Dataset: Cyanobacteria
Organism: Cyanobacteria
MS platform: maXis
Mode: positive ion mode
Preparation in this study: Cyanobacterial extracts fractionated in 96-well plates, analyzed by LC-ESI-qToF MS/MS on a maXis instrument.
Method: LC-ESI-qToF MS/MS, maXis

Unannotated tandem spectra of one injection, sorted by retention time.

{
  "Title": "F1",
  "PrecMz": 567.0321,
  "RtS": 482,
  "mass": [523.2732,539.2600,495.2758,523.2290,476.2188,465.2251,564.3950,435.2165,549.2418,496.2753,524.2758,229.1912,477.2702,450.2352,452.2129,478.2455,493.2545,509.2157,535.2809,153.9353,521.2639,209.1159,397.7168,421.2458,443.2106,221.1021,293.2442,294.2102],
  "intensity": [100,52,49,45,41,38,32,31,30,30,30,29,29,27,27,27,26,24,21,21,21,20,19,19,19,18,18,18]
}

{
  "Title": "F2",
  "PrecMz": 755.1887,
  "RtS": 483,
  "mass": [375.2505,376.2529,399.2516,249.1504,575.4212,193.0827,285.2440,405.2656,419.2739,593.4396,624.3961,400.2571,149.1315,381.2397,365.2279,384.2203,273.1808,375.0655,401.2616,369.2339,265.1601,576.4420,104.0250,390.2118,272.1444,464.1982,558.4277,753.4094],
  "intensity": [100,32,31,20,19,19,18,17,17,15,14,13,12,12,12,10,10,9,9,9,8,8,8,8,8,8,8,8]
}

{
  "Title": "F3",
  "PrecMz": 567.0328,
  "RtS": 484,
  "mass": [549.2485,435.2186,495.2726,523.2645,293.2107,521.2440,493.2597,525.2651,538.2582,267.1932,463.2465,465.2322,477.2136,388.1991,437.2329,494.2651,269.1812,165.1342,539.2634,164.1111,167.1118,550.2581,159.1138,301.6908,185.1339,355.1602,405.8461,480.2328],
  "intensity": [100,72,56,54,53,50,47,43,43,38,36,35,35,34,34,34,31,31,30,30,30,29,28,28,27,27,27,26]
}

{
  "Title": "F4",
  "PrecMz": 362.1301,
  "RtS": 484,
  "mass": [359.2554,360.2580,275.2023,221.1582,189.1302,300.2011,100.0787,153.0230,112.9761,231.1384,148.0954,319.2251,307.1596,264.1829,287.1958,201.0125,318.2090,124.9918,248.1413,290.8905,279.0623,294.2154,317.2438,97.0676,169.0210,184.1171,233.1305,262.1490],
  "intensity": [100,94,22,21,16,15,13,13,12,12,11,11,11,10,10,10,10,10,10,10,10,9,9,9,9,9,9,9]
}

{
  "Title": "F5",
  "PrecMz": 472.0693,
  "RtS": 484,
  "mass": [375.2444,462.2559,129.1034,157.1119,348.6533,448.8231,179.0861,239.1026,427.2206,133.9854,225.1746,426.2668,159.0837,187.0804,296.1958,322.6619,452.4054,176.0999,279.1320,406.1508,415.2574,185.0580,187.9034,324.1579,173.0603,207.1433,279.2085,189.1631],
  "intensity": [100,84,78,70,70,70,65,62,61,58,58,58,57,57,57,57,57,56,56,56,56,54,54,54,52,52,51,49]
}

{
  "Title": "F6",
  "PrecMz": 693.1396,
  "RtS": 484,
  "mass": [357.2401,358.2445,315.1901,359.2476,361.2706,469.2773],
  "intensity": [100,33,9,8,6,5]
}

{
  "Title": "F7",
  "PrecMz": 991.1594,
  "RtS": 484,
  "mass": [681.3506,946.5260,374.2309,945.5284,945.4922,973.5436,905.4764,358.2423,975.5393,906.4852,136.0597,634.2808,414.2199,777.3563,202.0679,541.3987,410.1513,713.3367,800.4803,273.0609,540.3434,164.1135,215.1328,331.1897,916.4850,947.5132,299.1968,478.1635],
  "intensity": [100,79,70,67,63,61,58,55,52,51,48,47,44,44,43,43,42,42,42,41,41,40,40,40,40,40,40,40]
}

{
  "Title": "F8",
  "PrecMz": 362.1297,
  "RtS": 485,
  "mass": [359.2520,360.2577,345.2831,145.1004,163.1099,346.2865,216.1147,211.0657,299.2009,328.7243,161.1360,170.1197,247.0640,236.0842,237.1556,293.1281,349.1646,173.1048,187.0586,95.0877,226.9550,226.1672,317.1832,105.0688,109.0676,117.0752,122.9864,358.3063],
  "intensity": [100,60,15,15,10,10,9,9,9,9,8,8,8,8,8,8,8,8,8,8,8,7,7,7,7,7,7,7]
}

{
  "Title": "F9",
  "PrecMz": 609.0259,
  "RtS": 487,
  "mass": [550.2550,531.2361,559.2359,476.2128,521.2461,485.2349,549.2537,532.2419,551.2579,475.2136,591.2581,503.2427,357.2437,504.2509,577.2379,477.2209,515.2451,277.1716,489.2309,534.2642,513.2265,487.2402,501.2199,460.2322,487.2090,563.2681,490.2275,533.2399],
  "intensity": [100,72,67,49,43,43,43,42,39,38,38,37,35,32,31,31,29,29,28,25,24,22,22,22,22,20,20,19]
}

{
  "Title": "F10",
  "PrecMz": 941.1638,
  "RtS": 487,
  "mass": [703.3513,813.4581,631.3323,463.1449,814.4652,924.5469,704.3569,363.0894,357.2447,773.4384,359.0945,632.3338,923.5250,285.2459,549.1666,347.0926,759.4213,855.4638,717.3477,478.1642,477.1516,779.4988,548.2230,185.0460,618.3445,854.4946,547.2372,803.4379],
  "intensity": [100,83,81,68,64,52,51,47,45,45,43,43,40,38,35,34,33,33,32,31,29,28,27,27,27,27,26,26]
}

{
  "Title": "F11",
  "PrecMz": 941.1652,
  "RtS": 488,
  "mass": [703.3457,631.3311,895.5102,896.4900,814.4620,347.0967,773.4316,363.0859,533.2119,883.4965,713.3250,718.3577,563.1877,813.4463,632.3312,923.5281,360.0981,547.2362,774.4361,759.4004,469.2732,405.1391,463.1362,689.3205,745.3936,549.1597,855.4745,843.4901],
  "intensity": [100,79,71,54,47,40,39,37,35,32,30,30,29,29,28,28,27,27,26,26,25,24,24,24,24,23,23,23]
}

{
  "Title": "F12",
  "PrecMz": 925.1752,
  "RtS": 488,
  "mass": [922.0161,923.0101,515.1459,414.2249,589.4046,789.9728,216.9729,400.2171,325.1657,631.3241,698.3367,328.2052,376.2445,279.1855,669.2173,648.2253,248.0913,119.0872,583.2557,820.3204,105.0790,184.0794,470.2593,489.2503,655.7307,673.2183,693.3339,756.3768],
  "intensity": [100,34,15,14,14,14,13,13,13,13,13,12,12,12,12,12,11,11,11,11,10,10,10,10,10,10,10,10]
}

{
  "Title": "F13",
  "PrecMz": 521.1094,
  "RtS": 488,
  "mass": [195.0008,251.0233,196.0065,111.0466,519.1330,253.0180,518.8111,459.2677,201.0904,209.1015,373.0487,331.1573,454.1491,519.3020,407.2910,519.3981,204.1043,285.2500,290.1207,137.0691,253.1130,315.2871,280.1673,333.1594,286.2626,139.0027,400.7946,519.4731],
  "intensity": [100,42,40,37,32,31,31,30,30,29,29,29,28,28,27,27,26,26,26,26,26,25,24,24,24,23,23,23]
}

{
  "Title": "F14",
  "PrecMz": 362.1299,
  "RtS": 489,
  "mass": [360.2583,359.2523,199.1310,294.2144,286.3118,226.9507,301.2211,165.0193,221.0874,293.2208,300.2065,312.1360,201.2005,263.2168,343.2037,113.0121,147.1187,312.7551,188.1109,216.1499,289.2096,158.9633,299.1957,303.2312,342.7076,255.1529,290.2902,98.0209],
  "intensity": [100,91,39,35,27,26,23,21,21,21,20,19,19,19,19,18,18,18,18,18,18,17,17,17,17,17,17,16]
}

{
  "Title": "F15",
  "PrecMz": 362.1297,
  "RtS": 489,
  "mass": [359.2532,360.2572,265.2161,194.1610,110.9924,294.2116,265.1642,137.0622,179.1449,225.0734,236.1548,293.2065,203.1900,287.1996,157.0996,317.1846,184.0823,299.1888,303.2279,317.1488,131.0806,132.0896,341.2063,199.1508,226.1315,310.2264,349.1518,147.1237],
  "intensity": [100,76,25,24,23,22,21,21,20,19,19,19,19,19,19,19,18,18,18,18,18,18,18,17,17,17,17,17]
}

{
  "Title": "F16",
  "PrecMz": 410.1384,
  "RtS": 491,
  "mass": [299.1933,408.3041,281.1807,335.2524,408.2716,282.1830,388.2460,408.3607,347.6817,305.1689,223.9885,355.6944,367.2239,393.1907,141.9619,156.0666,67.9227,160.0068,299.1394,342.6865,350.1812,119.0854,173.0976,130.0531,149.1538,261.1425,308.2359,328.1449],
  "intensity": [100,50,47,46,41,39,38,38,37,36,35,35,34,34,34,34,33,33,33,33,33,32,32,32,31,30,30,30]
}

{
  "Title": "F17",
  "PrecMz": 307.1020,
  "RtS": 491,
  "mass": [305.2465,305.1633,161.0936,287.2409,305.2051,221.0703,263.1983,265.2188,151.1534,241.1214,165.1655,149.1333,221.1489,137.0928,287.2003,123.1160,288.2430,135.0754,147.0921,167.1073,173.1368,193.1423,260.0822,135.1216,223.1732,149.0962,153.1369,172.0949],
  "intensity": [100,37,30,29,21,14,14,14,13,13,13,12,12,12,12,12,12,11,11,11,11,11,11,11,11,11,11,11]
}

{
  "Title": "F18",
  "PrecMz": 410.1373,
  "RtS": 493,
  "mass": [338.2860,123.1348,187.0893,174.1359,349.2202,408.3555,161.1391,352.7018,132.1448,161.0961,333.2403,162.1334,277.1483,407.2787,314.1160,350.2170,369.1968,185.1345,257.1347,295.2079,296.1797,299.1916,330.2499,381.2392,126.1296,165.1297,108.0892,243.0431],
  "intensity": [100,88,88,86,82,82,80,77,76,73,71,70,70,70,68,68,68,65,65,65,65,65,65,65,62,62,61,61]
}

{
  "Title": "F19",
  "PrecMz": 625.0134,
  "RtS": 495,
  "mass": [538.2544,565.2391,451.2086,493.2541,521.2530,466.2321,494.2635,465.2259,523.2294,566.2496,452.2148,539.2604,504.2463,503.2425,522.2536,467.2357,407.2272,537.2465,475.2537,492.2187,357.2332,623.2761,547.2285,581.2759,540.2610,464.2299,548.2297,526.2515],
  "intensity": [100,60,55,52,51,51,48,46,43,41,35,34,32,31,31,29,28,26,22,22,20,20,19,19,17,17,16,14]
}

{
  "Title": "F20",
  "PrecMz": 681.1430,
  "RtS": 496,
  "mass": [425.1688,262.2522,497.3062,313.2749,333.2296,426.1888,362.2765,249.1424,679.4470,351.2482,406.2592,427.2700,149.0998,155.1054,334.2572,319.1149,221.1096,571.3637,607.2545,626.6108,291.1316,292.1920,317.1697,363.2848,456.7164,557.6424,164.1074,373.2330],
  "intensity": [100,90,84,82,82,68,66,64,62,60,57,54,51,51,51,49,48,48,48,48,46,46,46,46,46,46,45,45]
}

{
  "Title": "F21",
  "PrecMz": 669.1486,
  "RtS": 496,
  "mass": [333.2406,361.2730,357.2393,334.2423,291.1871,667.2771,497.3067,460.2162,265.2512,654.3398,282.1493,314.2781,153.0477,524.1462,184.0983,247.0672,626.1924,493.2950,171.1154,491.2903,650.6594,651.3652,319.2393,439.6833,253.2712,493.3878,509.3688,172.0826],
  "intensity": [100,30,25,20,19,11,11,10,8,7,7,7,7,7,6,6,6,6,6,6,6,6,6,6,6,6,6,6]
}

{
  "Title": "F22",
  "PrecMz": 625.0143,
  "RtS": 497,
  "mass": [538.2554,565.2452,493.2572,451.2119,465.2258,466.2344,494.2637,539.2596,452.2198,521.2514,492.2129,537.2492,503.2409,566.2468,505.2435,547.2294,477.2603,623.2859,504.2511,523.2352,581.2737,478.2685,421.2353,548.2339,623.2532,407.2179,453.2216,522.2568],
  "intensity": [100,59,42,33,33,33,29,27,24,23,22,22,20,19,17,15,14,14,13,13,12,12,12,11,11,10,10,10]
}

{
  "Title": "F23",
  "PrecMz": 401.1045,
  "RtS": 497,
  "mass": [192.1094,127.0383,313.1854,399.2554,239.0998,302.1787,353.9016,253.1510,289.1555,379.1854,243.1417,171.1155,193.0782,235.1297,308.2386,344.0980,357.2346,359.2238,399.3009,291.1963,343.2236,125.0966,315.1883,163.8276,245.1536,321.1055,374.3838,381.2547],
  "intensity": [100,75,62,56,52,51,50,49,49,48,47,46,46,46,46,46,44,44,44,44,42,41,41,40,40,40,40,40]
}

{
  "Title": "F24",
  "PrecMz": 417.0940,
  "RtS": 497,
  "mass": [415.2803,337.2663,301.1694,132.1078,235.0459,136.9993,170.9359,288.1555,214.0893,351.2410,279.2021,293.2000,164.1028,73.9023,371.1907,266.2054,275.2029,289.1657,348.3378,225.0703,260.0623,321.2767,349.2149,395.2205,414.3148,223.0655,334.2138,356.1890],
  "intensity": [100,13,8,7,7,6,6,6,6,6,5,5,5,5,5,5,5,5,5,5,5,5,5,5,5,5,5,4]
}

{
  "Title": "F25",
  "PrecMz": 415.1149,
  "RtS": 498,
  "mass": [413.3239,279.1979,337.2080,337.2738,301.1744,349.2751,157.0176,413.2746,319.1951,343.0620,397.3368,255.0930,181.2021,198.0909,280.1978,399.2471,413.2322,211.0610,287.2000,335.2083,307.1709,373.2301,183.1172,338.2897,369.1391,276.2081,297.1633,363.1871],
  "intensity": [100,44,43,42,40,38,37,37,35,35,33,31,31,30,30,30,30,29,29,29,28,28,27,26,26,26,25,25]
}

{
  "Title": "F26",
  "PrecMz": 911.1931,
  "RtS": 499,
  "mass": [414.2231,270.1428,368.2210,865.5173,527.3097,866.5130,415.2256,186.0887,396.2187,907.4340,223.1295,555.2684,235.1600,105.0833,265.1193,270.9840,369.2224,909.5026,907.4989,401.0744,556.3569,275.1110,315.2030,414.1482,851.8433,873.4933,214.9700,528.3887],
  "intensity": [100,23,23,18,15,15,13,13,13,13,11,11,10,10,10,9,9,9,9,8,8,8,8,8,8,8,8,8]
}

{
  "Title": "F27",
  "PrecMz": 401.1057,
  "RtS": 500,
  "mass": [272.1758,313.1783,231.1373,383.2570,232.1405,273.1781,314.1823,289.1778,359.2233,271.1661,195.1001,235.1335,301.1789,192.1153,233.1454,360.2229,233.1179,330.1855,399.2594,137.0569,384.2570,275.1615,283.1736,287.1649,304.1663,234.1567,209.1131,315.1944],
  "intensity": [100,91,41,21,19,18,16,15,14,9,9,9,8,7,6,6,6,5,5,4,4,4,4,4,4,4,4,4]
}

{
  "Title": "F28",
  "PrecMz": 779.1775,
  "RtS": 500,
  "mass": [401.2666,402.2696,272.1767,313.1781,314.1828,469.2761,403.2765,231.1400,777.4693,551.2843,273.1797,405.2916,283.1651,361.2702,537.3006,552.2701,599.4299,358.4015,373.2647,399.2548,400.2504,586.8286,213.1618,235.1256,598.4363,349.1912,193.1200,484.2679],
  "intensity": [100,29,24,23,12,10,10,10,8,7,7,6,6,6,6,6,6,6,6,5,5,5,5,5,5,5,5,5]
}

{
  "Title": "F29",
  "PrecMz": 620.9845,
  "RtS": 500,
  "mass": [534.2213,474.2391,472.2223,475.2420,538.2495,619.2158,471.2233,517.2156,489.2297,577.4128,559.2286,561.2448,547.2293,535.2222,619.4374,500.2125,532.2103,172.1091,519.2392,466.2412,490.2252,445.2121,225.1304,293.2141,487.2114,579.4423,486.7542,498.4856],
  "intensity": [100,96,45,42,40,34,31,31,28,27,26,26,25,24,22,22,22,21,21,20,20,19,19,19,19,19,18,18]
}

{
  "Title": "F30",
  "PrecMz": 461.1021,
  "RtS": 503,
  "mass": [401.2736,402.2669,459.3032,341.2447,458.3018,361.2713,263.0986,259.2061,399.2544,408.7021,191.1116,418.2561,358.1711,435.2881,415.2822,177.1263,272.1806,273.1566,387.2888,415.2254,420.2406,122.9733,257.1500,383.1602,179.1103,257.0735,319.1898,323.1272],
  "intensity": [100,53,40,38,37,37,35,33,33,32,30,28,28,26,26,25,25,25,25,25,25,24,24,24,24,24,24,24]
}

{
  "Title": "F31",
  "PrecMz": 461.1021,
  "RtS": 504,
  "mass": [401.2671,459.3024,458.3023,135.1226,170.1202,277.2176,206.0997,341.2423,137.0997,431.6798,134.0664,238.1564,295.6933,321.1845,290.2365,225.1394,382.2030,421.2168,220.1389,251.0880,255.9041,360.0724,399.2446,415.2058,432.3458,98.9770,298.0799,317.2343],
  "intensity": [100,79,57,49,45,43,40,40,37,36,36,36,36,35,34,33,33,33,33,33,33,33,33,33,33,32,32,32]
}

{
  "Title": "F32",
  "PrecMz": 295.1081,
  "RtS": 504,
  "mass": [293.2108,293.2434,160.1332,277.2179,177.1345,112.9933,165.1359,293.1482,125.0678,141.1227,182.0442,235.1692,281.2548,295.1050,171.0976,167.1071,202.0175,239.1771,251.1101,185.1316,224.9394,249.2184,258.0160,153.0579,185.1560,239.2356,251.2016,253.7788],
  "intensity": [100,12,11,9,6,5,5,5,5,4,4,4,4,4,4,4,4,4,4,4,4,4,4,4,4,4,4,4]
}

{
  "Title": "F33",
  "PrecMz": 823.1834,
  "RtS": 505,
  "mass": [472.2564,473.2607,820.4979,821.4951,436.2785,497.3118,821.5389,777.4743,725.4489,807.5013,282.2201,175.1141,474.2625,599.3665,803.9377,277.2242,569.3107,465.3103,472.3124,150.0640,563.5714,152.1213,275.1671,262.2557,373.1186,377.2663,109.1094,124.0462],
  "intensity": [100,32,25,21,19,18,17,16,14,12,12,10,10,10,10,10,10,9,9,9,9,9,9,9,9,8,8,8]
}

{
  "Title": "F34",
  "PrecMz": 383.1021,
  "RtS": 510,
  "mass": [302.1682,381.2292,259.0587,313.1706,330.3358,98.9749,155.0807,313.2833,185.1259,118.9071,138.1383,310.1351,215.1476,250.8952,267.2097,109.1009,243.2069,307.1738,173.1311,122.1053,131.0896,230.0808,294.1822,341.2063,343.0134,380.2508,109.1425,189.1605],
  "intensity": [100,89,70,69,69,67,67,67,66,64,64,63,61,61,61,60,60,60,59,57,57,57,57,57,57,57,56,56]
}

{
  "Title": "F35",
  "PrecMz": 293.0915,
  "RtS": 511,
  "mass": [160.1369,208.2192,212.8131,272.1316,179.0758,158.9811,233.1188,235.1163,160.0871,291.1219,214.9144,231.8413,291.1555,142.1271,246.9082,291.1929,248.8759,253.1101,268.0695,273.2244],
  "intensity": [100,66,59,57,52,49,48,48,46,45,42,41,41,39,39,38,37,37,37,29]
}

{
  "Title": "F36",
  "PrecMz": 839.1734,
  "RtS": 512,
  "mass": [805.4996,497.3067,569.3257,377.2669,735.4540,301.0861,837.5414,837.4979,835.5306,670.4146,836.5241,469.2722,737.4657,387.1288,461.3305,549.2611,669.4155,821.4989,795.4600,583.4304,443.1732,526.3159,597.3527,313.2709,315.1021,640.4222,806.5179,461.3605],
  "intensity": [100,70,60,57,50,47,45,45,40,38,37,34,34,34,34,33,33,33,33,32,31,31,31,30,30,30,30,29]
}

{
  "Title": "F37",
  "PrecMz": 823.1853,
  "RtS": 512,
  "mass": [681.4111,821.5041,497.3019,349.1997,777.4566,682.4222,164.1081,415.2258,806.5060,569.3369,145.0600,409.7290,753.4689,469.2799,736.4784,241.1199,383.2527,162.0698,247.2085,398.2338,471.2401,805.4929,820.5051,422.2833,534.1542,460.3010,414.2358,527.3093],
  "intensity": [100,80,76,63,41,40,38,33,30,29,28,28,27,26,26,26,25,24,24,24,24,24,23,23,23,22,22,22]
}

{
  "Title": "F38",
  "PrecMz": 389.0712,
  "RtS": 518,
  "mass": [321.2403,322.2404,387.2805,105.0709,321.3085,380.7370,386.2624,188.0809,318.2554,186.1372,301.0623,386.2984,157.0946,143.0582,156.0959,207.1865,275.0643,305.2445,311.1348,207.1378,225.1793,233.1550,293.0125],
  "intensity": [100,13,5,4,4,4,4,3,3,3,3,3,3,3,3,3,3,3,3,3,3,3,3]
}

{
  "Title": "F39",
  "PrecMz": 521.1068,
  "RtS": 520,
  "mass": [136.9945,194.9981,318.6815,235.1740,233.0182,296.1596,322.2558,464.2110,199.1254,270.1650,318.2340,352.1403,222.1450,315.0857,326.1178,305.2583,321.2439,386.7444,141.0728,356.1888,383.2106,209.1561,341.1729,502.8083,507.3972,518.2763,111.0468,306.2048],
  "intensity": [100,87,63,58,56,52,52,52,51,51,51,49,48,48,48,47,47,47,46,45,45,44,44,44,44,44,43,43]
}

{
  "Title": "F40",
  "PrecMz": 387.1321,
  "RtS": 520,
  "mass": [321.2398,385.2682,327.2326,322.2477,384.2668,201.0091,267.0997,344.1430,91.0564,159.1419,264.1385,359.1857,121.0632,169.1535,374.2344,203.1393,325.2024,329.2415,141.0707,253.2086,198.8817,119.0875,325.7374,110.9842,185.1344,193.1201,264.0673,282.1534],
  "intensity": [100,49,24,22,18,14,13,13,12,12,12,12,11,11,11,10,10,10,10,10,10,10,10,10,10,10,10,10]
}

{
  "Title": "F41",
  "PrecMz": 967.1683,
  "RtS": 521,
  "mass": [659.3530,711.3173,164.1057,668.5909,712.3307,313.1748,321.2330,367.4016,192.1864,622.1917,145.1009,476.1697,283.1203,885.4625,667.4327,212.0940,223.9854,401.2898,313.2766,253.9660,256.1909,456.8538,365.1620,805.4968,965.4387,140.1127,238.1227,883.5034],
  "intensity": [100,55,47,42,39,36,35,34,34,34,32,32,31,31,30,30,30,30,29,29,29,29,28,28,28,27,27,27]
}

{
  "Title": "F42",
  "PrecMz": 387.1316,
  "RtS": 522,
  "mass": [321.2394,385.2738,309.2321,345.2179,345.2413,384.2578,131.0921,369.2741,384.1956,183.1225,352.2380,348.2900,316.1823,135.1122,273.2063,134.0986,189.1580,327.2367,189.1334,357.2155,115.0673,260.2103,373.2377,273.1819,286.2226,303.1901,368.3746,185.1346],
  "intensity": [100,44,28,28,27,24,23,22,21,21,20,19,18,18,18,17,17,17,17,17,17,17,17,16,16,16,16,15]
}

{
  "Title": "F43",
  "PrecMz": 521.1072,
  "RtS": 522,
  "mass": [111.0482,518.3346,219.0772,519.2971,252.0349,296.1143,195.0496,473.7578,375.1972,513.1658,279.2105,446.2307,518.3859,519.3351,411.6933,286.2630,403.2453,447.2234,345.2253,383.2230,463.3267,490.2949,519.3742,167.0427,313.2773,502.2292,164.1074,295.2041],
  "intensity": [100,80,77,77,74,74,73,73,69,66,64,64,64,64,62,61,61,61,58,58,58,58,58,57,57,57,56,56]
}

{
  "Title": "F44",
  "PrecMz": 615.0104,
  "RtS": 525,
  "mass": [539.2396,321.2386,540.2457,541.2407,510.2031,613.3423,462.2283,355.2881,448.2180,319.2823,612.2707,415.2822,329.1758,511.2100,466.1943,535.2831,320.6564,491.3260,611.2730,238.0823,285.1414,325.2125,435.2756,226.9612,465.2325,384.6887,391.2795,584.2176],
  "intensity": [100,75,35,12,10,9,7,6,6,6,6,6,6,6,5,5,5,5,5,5,5,5,5,5,5,5,5,5]
}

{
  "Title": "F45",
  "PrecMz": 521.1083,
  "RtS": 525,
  "mass": [518.3467,226.9511,111.0460,518.8416,519.3365,301.1867,300.3618,510.4953,356.1514,488.3485,178.0863,233.0426,291.1454,195.1216,419.2774,167.0811,195.0076,321.2553,355.2131,298.1722,233.0153,109.1010,292.1650,134.0040,235.1466,251.0277,325.3274,182.0439],
  "intensity": [100,64,63,63,61,44,42,40,40,40,38,38,38,37,37,36,36,36,36,35,34,33,33,33,33,33,33,32]
}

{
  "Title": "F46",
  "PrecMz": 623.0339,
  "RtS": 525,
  "mass": [321.2408,322.2431,339.2937,549.2455,559.2240,591.2632,560.2296,550.2416,323.2461,531.2413,485.2310,621.4250,486.1976,397.2290,476.2228,360.2380,349.2112,363.2851,360.8464,458.7306,521.2567,311.1348,532.1630,317.2302,477.2593,532.2407,620.4370,137.0948],
  "intensity": [100,51,16,15,13,11,10,10,9,8,7,7,7,7,7,6,6,6,6,6,6,6,6,6,6,6,6,5]
}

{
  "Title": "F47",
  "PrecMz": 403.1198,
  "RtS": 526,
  "mass": [277.1780,278.1822,274.1909,401.2669,315.1958,316.1982,321.2430,265.1808,385.2702,207.1347,208.1386,322.2443,273.1834,275.1936,386.2727,233.1523,324.2442,317.2103,323.2447,273.1467,190.1307,266.1827,318.2147,179.1103,361.2334,129.1397,166.0871],
  "intensity": [100,14,13,12,11,10,9,9,9,7,6,6,5,4,4,4,4,4,4,3,3,3,3,3,3,3,3]
}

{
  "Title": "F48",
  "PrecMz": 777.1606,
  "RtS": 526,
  "mass": [469.2775,470.2762,549.2653,285.2401,550.2766,331.1864,549.4227,775.4705,524.2852,471.2754,221.1185,243.0877,264.2770,366.2231,128.0632,349.2434,406.2796,427.1058,211.2134,254.1431,303.1377,773.3935,646.9037,313.2699,414.2203,628.8500,411.2850,291.2167],
  "intensity": [100,23,22,21,19,19,16,14,14,13,13,13,13,13,13,12,12,12,12,12,12,12,12,12,12,11,11,11]
}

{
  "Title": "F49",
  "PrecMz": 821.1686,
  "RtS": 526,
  "mass": [682.4136,497.3031,775.4753,495.2864,681.4158,415.1565,373.2756,315.1022,313.2710,569.3200,737.4584,378.2714,457.2022,777.4694,347.1862,364.1580,523.5954,498.2981,283.1566,551.2418,496.3188,413.2053,289.1838,285.1559,470.3076,359.2227,443.2916,605.4675],
  "intensity": [100,69,59,51,49,48,48,46,45,42,41,41,40,38,37,37,37,36,35,35,34,34,33,31,31,30,30,30]
}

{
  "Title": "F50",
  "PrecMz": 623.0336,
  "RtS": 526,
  "mass": [321.2400,322.2414,323.2444,549.2520,535.2397,621.3898,621.4241,255.2515,532.2399,550.2589,493.2556,538.8185,367.1796,165.1651,321.2978,329.1191,471.8965,311.2941,486.2398,321.1662,359.2578,425.2612,121.1112,223.1339,295.1661,521.2643,465.2452,518.3218],
  "intensity": [100,59,12,12,11,10,9,8,8,8,8,7,7,7,7,7,7,7,7,6,6,6,6,6,6,6,6,6]
}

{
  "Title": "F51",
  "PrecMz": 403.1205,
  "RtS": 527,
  "mass": [277.1775,274.1910,316.2380,322.2480,276.2114,401.2658,321.2385,278.1814,275.1964,385.2715,315.1924,386.2765,111.0847,234.1654,401.2249,265.1794,248.1700,321.1557,251.1572,233.1435,147.1189,306.1826,400.2604,318.2116,118.9832,249.1848,146.0251,315.2402],
  "intensity": [100,68,33,28,27,27,23,22,19,19,17,11,11,10,10,9,8,8,8,8,8,8,7,7,7,7,6,6]
}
